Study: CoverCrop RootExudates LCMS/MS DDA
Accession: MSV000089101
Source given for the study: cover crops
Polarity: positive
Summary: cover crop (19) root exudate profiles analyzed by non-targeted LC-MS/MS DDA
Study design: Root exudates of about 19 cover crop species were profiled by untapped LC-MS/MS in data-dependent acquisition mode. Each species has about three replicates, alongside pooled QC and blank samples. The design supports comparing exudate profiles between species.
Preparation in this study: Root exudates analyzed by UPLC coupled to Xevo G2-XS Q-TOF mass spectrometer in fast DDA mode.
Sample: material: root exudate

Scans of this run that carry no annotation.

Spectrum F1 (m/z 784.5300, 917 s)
117.0905:11  173.1563:16  185.1059:16  237.1310:16  283.1799:14  313.2484:12  315.1405:19  343.3555:11  348.1030:17  445.7851:11  447.2898:11  574.3920:18  596.0339:32  670.4402:13  684.8561:24  692.9124:14  717.4426:13  739.4357:19  768.7542:22  780.3854:16  781.5261:14  784.5381:100

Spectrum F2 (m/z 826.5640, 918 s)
99.0812:50  160.1442:74  175.1337:48  179.0709:45  215.1645:100  263.2443:50  334.1865:93  410.2713:62  413.9851:83  430.2874:50  455.2798:86  515.2425:43  631.5549:50  646.6163:43  741.5331:43  742.8182:48  751.8448:45  756.6557:48  785.5323:62  798.8651:43  799.5064:64  826.5692:81

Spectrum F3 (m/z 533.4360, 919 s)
192.9543:100  291.0681:96  350.8672:72  365.1930:72  366.9698:80  381.0482:100  410.1266:84  465.3304:76

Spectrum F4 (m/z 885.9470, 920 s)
167.1093:6  214.1819:6  659.2471:5  695.4212:6  718.1862:5  797.2121:5  800.7167:5  842.5538:7  846.5936:5  885.9426:100

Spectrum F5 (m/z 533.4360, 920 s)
125.9399:46  196.1807:100  209.0986:44  272.0574:59  278.9158:66  297.1703:46  311.0343:49  331.0203:76  351.2168:68  411.8050:56  417.2509:51  454.9509:54  486.3004:54

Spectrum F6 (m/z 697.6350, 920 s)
117.0891:44  136.0964:42  210.1470:51  250.9067:77  467.2964:53  468.3064:77  485.1921:100  608.3161:100  613.3813:44  624.3640:46  657.3993:42  677.7111:70  684.4006:42

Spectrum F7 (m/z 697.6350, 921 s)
231.1637:39  243.1311:100  280.2580:31  301.0327:49  386.1596:36  415.2646:41  415.8998:34  418.1258:58  468.4040:59  473.3070:31  569.0190:34  637.5534:34  645.4612:34  656.6557:41  674.4260:69

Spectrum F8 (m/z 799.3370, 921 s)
99.0846:62  207.0273:38  233.1785:79  315.9918:54  375.2965:69  523.8960:100  534.3417:37  590.3614:35  616.9180:37  620.4066:46  648.9232:40  657.9316:38  659.0132:38  694.9565:50  696.7919:63  699.4785:54  704.9864:54  713.6824:79  759.6066:40  760.0585:38  771.5002:48  772.4929:35

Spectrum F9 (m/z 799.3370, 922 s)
147.1083:51  173.1130:51  245.1218:40  270.7058:45  279.1584:38  309.2435:40  339.1476:38  544.4134:38  601.8907:51  621.3811:38  621.4526:38  648.7674:53  652.9467:47  666.8405:38  673.2997:100  677.6745:45  699.5741:43  753.6205:53  759.5190:43  788.2365:43  789.0157:43

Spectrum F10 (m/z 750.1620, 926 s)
242.8659:4  247.0957:4  252.8991:2  253.2828:3  283.2688:2  311.2997:4  311.3303:3  351.7122:2  393.2169:2  471.3116:3  496.3354:2  573.2698:2  595.8315:2  638.4187:2  710.9589:3  714.4896:2  732.7316:2  733.7208:2  739.0392:2  750.1707:100

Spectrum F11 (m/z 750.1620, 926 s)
133.0898:2  157.1186:2  204.1559:3  240.8585:2  283.2693:5  311.3026:8  341.2847:2  345.0825:2  380.2364:2  408.2159:2  420.8586:4  574.4069:2  595.4920:2  605.9475:2  614.4088:2  680.3768:2  686.9971:2  703.3303:6  729.2415:5  737.4615:2  746.0562:2  750.1713:100

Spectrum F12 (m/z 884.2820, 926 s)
147.9587:31  253.1813:31  301.1985:37  323.1759:31  330.2194:97  378.8678:31  419.8530:34  421.2779:34  505.3231:39  512.3359:34  547.5214:34  577.9808:49  592.4146:41  621.4017:41  629.8695:31  670.4615:100  732.0111:34  800.6240:31  820.2142:34  853.5764:85  884.2705:32
